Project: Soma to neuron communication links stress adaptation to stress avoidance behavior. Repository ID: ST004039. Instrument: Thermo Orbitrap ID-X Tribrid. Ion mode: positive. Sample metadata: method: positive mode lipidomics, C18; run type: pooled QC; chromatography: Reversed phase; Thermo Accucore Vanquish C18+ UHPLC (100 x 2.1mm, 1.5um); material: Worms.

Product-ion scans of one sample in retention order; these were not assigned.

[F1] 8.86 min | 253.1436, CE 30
intense [over 50%]: m/z 58.9734 59.2435 174.2150

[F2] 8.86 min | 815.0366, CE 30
intense [over 50%]: m/z 146.9817 631.4696
moderate [15 to 50%]: m/z 86.0963 632.4732 755.4620
faint [up to 15%]: m/z 87.0993 91.0542 93.0697 95.0855 105.0698 107.0851 117.0695 119.0855 121.1009 131.0853 135.1164 147.9847 184.0733 325.2745 326.2770 453.2379 487.2228 488.2235 490.3295 609.4884 610.4901 756.4647

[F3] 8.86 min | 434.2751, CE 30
intense [over 50%]: m/z 62.5166 79.1162 92.9742 177.4407 241.6061

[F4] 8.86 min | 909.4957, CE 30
intense [over 50%]: m/z 184.0732
faint [up to 15%]: m/z 100.1200 184.0529 300.0147 301.0128 490.3300 524.3122 792.5497

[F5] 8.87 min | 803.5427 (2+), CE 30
intense [over 50%]: m/z 184.0732
moderate [15 to 50%]: m/z 631.4705
faint [up to 15%]: m/z 154.4067 177.1493 218.6443 524.3115 609.4910 619.4743 620.4746 632.4751 744.4630 755.4641 792.5486 793.5498 814.5345 815.5380

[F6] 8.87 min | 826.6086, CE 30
intense [over 50%]: m/z 184.0733
faint [up to 15%]: m/z 113.7666 768.5500

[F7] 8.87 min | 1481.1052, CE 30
intense [over 50%]: m/z 184.0733
faint [up to 15%]: m/z 185.0767 198.0897 266.1965 340.7084 792.5563 871.7554

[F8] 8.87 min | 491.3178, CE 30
intense [over 50%]: m/z 74.3678 87.3419 118.2352 219.7744 301.6148 378.4835

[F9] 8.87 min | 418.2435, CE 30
intense [over 50%]: m/z 51.4779 118.8300 294.6350

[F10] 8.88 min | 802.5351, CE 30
intense [over 50%]: m/z 146.9816 184.0733 619.4706
moderate [15 to 50%]: m/z 86.0964 631.4670 743.4566

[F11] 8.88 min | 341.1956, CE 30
intense [over 50%]: m/z 158.9744 250.1809 293.8180 331.6645

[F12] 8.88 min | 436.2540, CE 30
intense [over 50%]: m/z 89.0393 106.1004 114.9023 204.2319 231.9297
